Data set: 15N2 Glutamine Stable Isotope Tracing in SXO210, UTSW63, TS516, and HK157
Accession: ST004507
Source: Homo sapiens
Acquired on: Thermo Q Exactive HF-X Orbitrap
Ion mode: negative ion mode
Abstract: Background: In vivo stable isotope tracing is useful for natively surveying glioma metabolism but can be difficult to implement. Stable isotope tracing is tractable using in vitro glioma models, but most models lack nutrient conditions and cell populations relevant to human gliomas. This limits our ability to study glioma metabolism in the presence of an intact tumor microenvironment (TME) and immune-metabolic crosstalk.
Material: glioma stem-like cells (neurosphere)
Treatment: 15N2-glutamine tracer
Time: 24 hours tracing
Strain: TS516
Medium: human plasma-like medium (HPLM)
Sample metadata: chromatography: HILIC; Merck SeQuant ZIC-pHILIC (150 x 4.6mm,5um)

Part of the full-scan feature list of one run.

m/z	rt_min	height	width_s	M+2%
332.862	12.33	3.5e4	21	-
168.986	12.35	6.3e4	12	-
368.976	12.35	3.5e4	58	-
168.985	12.39	6.8e4	18	-
156.991	12.41	7.3e5	15	-
276.943	12.41	3.6e4	190	-
332.950	12.44	3.7e4	73	-
168.993	12.46	5.0e4	27	-
73.030	12.46	4.8e4	12	-
116.952	12.48	1.1e5	7	-
112.937	12.48	1.0e5	8	-
122.024	12.48	7.7e4	142	-
85.029	12.50	6.5e4	58	-
156.991	12.52	7.2e5	8	-
418.901	12.52	3.4e4	29	-
141.020	12.54	3.4e4	42	-
168.993	12.56	4.3e4	15	-
120.035	12.56	4.1e4	6	-
233.924	12.58	5.5e4	12	-
176.010	12.62	1.6e5	103	-
156.994	12.62	3.5e4	64	-
168.993	12.64	4.5e4	62	-
156.991	12.66	7.3e5	6	-
119.037	12.70	3.5e4	19	-
71.014	12.72	7.0e4	9	-
194.956	12.72	6.5e4	26	-
209.934	12.72	5.4e4	126	-
169.030	12.74	8.7e4	25	-
385.111	12.74	5.0e4	30	-
141.048	12.74	4.5e4	36	-
101.079	12.74	3.4e4	22	-
76.970	12.76	1.2e5	109	-
96.977	12.76	4.0e4	29	-
136.015	12.78	6.3e5	99	-
160.015	12.78	3.8e5	16	-
117.009	12.78	9.7e4	14	-
194.909	12.78	8.4e4	26	-
177.040	12.78	3.6e4	18	-
168.985	12.80	7.2e4	26	-
461.990	12.80	4.0e4	9	-
110.025	12.81	1.7e5	12	-
385.112	12.81	5.0e4	28	-
204.005	12.83	5.3e5	15	-
358.018	12.83	1.4e5	12	-
111.009	12.83	1.3e5	109	-
364.026	12.83	1.1e5	12	-
159.527	12.83	6.2e4	8	-
440.008	12.83	6.0e4	9	-
386.008	12.83	5.0e4	11	-
239.871	12.83	3.5e4	23	-
156.991	12.85	7.1e5	11	-
342.044	12.85	3.3e5	11	-
240.051	12.85	2.4e5	9	-
380.000	12.85	9.4e4	11	-
168.949	12.85	6.3e4	11	-
216.051	12.85	3.9e4	6	-
119.011	12.85	3.9e4	12	-
196.061	12.85	3.6e4	9	-
73.041	12.85	3.5e4	70	-
208.065	12.87	8.7e4	133	-
401.982	12.87	7.0e4	9	-
284.041	12.87	6.0e4	8	-
278.986	12.87	4.4e4	165	-
119.036	12.87	3.7e4	7	-
483.985	12.87	3.5e4	8	-
168.994	12.89	4.0e4	8	-
191.023	12.89	3.8e4	15	-
384.985	12.89	3.8e4	32	-
145.098	12.95	4.1e5	19	-
325.161	12.95	4.1e4	26	-
224.848	12.97	5.6e4	26	-
203.057	12.97	3.7e4	20	-
194.909	12.99	5.4e4	62	-
227.101	13.01	1.7e5	20	-
288.909	13.01	4.8e4	77	-
378.879	13.01	3.5e4	20	-
156.991	13.03	6.7e5	13	-
136.943	13.03	1.9e5	35	-
110.940	13.03	1.2e5	40	-
185.082	13.03	4.3e4	20	-
142.929	13.05	1.1e5	49	-
102.064	13.05	9.4e4	109	-
168.994	13.05	4.1e4	12	-
117.056	13.05	3.4e4	18	-
211.939	13.07	5.5e4	25	-
227.913	13.07	4.9e4	40	-
178.972	13.07	4.8e4	23	-
312.911	13.07	3.5e4	63	-
75.009	13.09	1.8e5	173	-
119.059	13.11	4.8e4	13	-
96.977	13.11	4.7e4	37	-
184.938	13.13	5.3e4	40	-
165.040	13.13	3.6e4	35	-
217.029	13.15	1.9e5	57	-
174.962	13.15	3.4e4	137	-
168.986	13.17	1.1e5	16	-
119.011	13.17	5.4e4	102	-
168.949	13.18	7.1e4	7	-
196.904	13.20	5.2e4	30	-
88.988	13.22	6.0e4	89	-
